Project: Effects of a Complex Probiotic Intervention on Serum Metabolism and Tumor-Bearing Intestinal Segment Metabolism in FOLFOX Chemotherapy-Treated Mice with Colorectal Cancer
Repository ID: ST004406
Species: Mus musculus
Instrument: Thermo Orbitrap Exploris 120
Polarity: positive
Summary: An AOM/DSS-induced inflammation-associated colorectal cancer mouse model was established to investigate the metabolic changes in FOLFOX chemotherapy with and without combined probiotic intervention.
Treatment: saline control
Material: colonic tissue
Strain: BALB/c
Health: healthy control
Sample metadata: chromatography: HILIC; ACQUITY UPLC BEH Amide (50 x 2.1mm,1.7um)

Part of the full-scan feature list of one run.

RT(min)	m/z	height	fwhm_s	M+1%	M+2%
4.28	276.155	5.9e5	5	-	-
4.28	450.019	2.3e5	5	-	-
4.29	428.037	8.4e5	5	12	-
4.29	340.081	4.6e5	4	-	-
4.29	234.087	2.1e5	4	-	-
4.29	360.140	1.9e5	4	-	-
4.30	200.953	1.1e6	5	-	-
4.30	216.927	4.9e5	5	-	-
4.30	247.140	2.8e5	6	-	-
4.30	255.134	2.7e5	8	-	-
4.30	356.936	2.1e5	3	-	-
4.30	583.149	1.9e5	3	-	-
4.30	222.935	1.8e5	5	-	-
4.32	266.160	5.1e5	5	-	-
4.32	223.075	3.0e5	22	-	-
4.32	219.134	2.5e5	10	-	-
4.33	431.236	1.1e6	6	17	-
4.33	313.030	3.2e5	6	-	-
4.33	219.005	3.1e5	5	-	-
4.33	574.809	2.0e5	4	67	-
4.34	225.123	9.7e5	6	12	-
4.34	204.134	4.0e5	8	-	-
4.35	291.130	2.8e6	4	10	-
4.35	165.051	9.1e5	53	-	-
4.35	364.065	4.9e5	7	13	-
4.36	329.193	1.2e6	6	12	-
4.36	313.112	2.0e5	4	-	-
4.38	186.016	3.8e5	6	-	-
4.38	120.081	2.2e5	28	-	-
4.38	433.204	2.0e5	3	-	-
4.38	612.128	2.0e5	4	-	-
4.39	114.066	2.4e6	49	-	-
4.40	399.145	6.1e5	7	18	-
4.40	690.597	2.8e5	3	-	-
4.40	449.078	2.5e5	6	-	-
4.40	690.347	2.3e5	3	100	-
4.40	164.930	1.9e5	9	-	-
4.40	457.252	1.8e5	5	-	-
4.41	247.094	2.9e6	14	10	-
4.41	427.095	9.4e5	11	16	8
4.41	305.001	5.8e5	8	-	-
4.41	320.975	4.5e5	8	-	-
4.41	142.948	4.5e5	8	-	-
4.41	130.159	2.3e5	50	-	-
4.42	283.019	2.5e6	5	7	-
4.42	261.037	9.3e5	5	7	-
4.42	243.026	7.3e5	9	-	-
4.42	208.118	6.6e5	42	-	-
4.42	278.063	6.4e5	4	-	-
4.42	170.058	6.0e5	10	-	-
4.42	225.016	5.7e5	5	-	-
4.42	298.993	4.4e5	5	-	-
4.42	521.067	4.1e5	3	-	-
4.42	402.979	4.0e5	5	-	-
4.42	543.049	3.2e5	3	-	-
4.42	205.118	3.2e5	6	-	-
4.42	158.922	2.5e5	8	-	-
4.42	207.005	2.3e5	4	-	-
4.42	127.039	2.1e5	4	-	-
4.43	368.998	1.6e6	3	-	-
4.43	390.980	6.8e5	3	-	-
4.43	292.982	4.7e5	3	-	-
4.43	718.379	3.8e5	3	101	-
4.46	235.071	5.5e5	4	8	-
4.47	584.133	1.3e6	3	25	-
4.48	233.149	1.9e6	3	-	-
4.48	283.967	3.5e5	9	-	-
4.48	201.964	2.2e5	10	-	-
4.49	185.990	3.1e5	9	-	-
4.50	338.076	2.3e6	4	9	3
4.50	402.056	7.4e5	6	11	-
4.50	389.132	3.8e5	5	-	-
4.50	310.993	3.3e5	3	-	-
4.50	179.982	3.2e5	7	-	-
4.50	543.075	2.4e5	4	-	-
4.51	293.098	3.2e6	11	11	-
4.51	283.045	2.1e6	5	-	-
4.51	164.008	1.4e6	7	-	-
4.51	305.027	9.4e5	6	-	-
4.51	424.065	4.5e5	5	-	-
4.51	302.164	4.3e5	5	23	-
4.51	424.038	3.9e5	7	-	-
4.51	220.003	2.9e5	7	-	-
4.51	452.012	2.5e5	3	-	-
4.51	400.225	2.4e5	3	-	-
4.51	446.046	2.1e5	5	-	-
4.53	605.310	7.2e5	4	61	-
4.53	299.970	2.9e5	9	-	-
4.53	1019.122	2.5e5	3	-	-
4.53	422.978	1.9e5	6	-	-
4.53	457.927	1.8e5	9	-	-
4.54	401.918	2.4e5	10	-	-
4.54	379.936	2.1e5	8	-	-
4.55	368.077	5.1e5	7	-	-
4.55	174.112	4.5e5	9	-	-
4.55	392.114	4.4e5	6	-	-
4.55	294.071	2.9e5	5	-	-
4.55	840.914	2.2e5	3	77	-
4.56	350.067	3.3e6	7	11	-
4.56	635.141	7.0e5	6	25	11
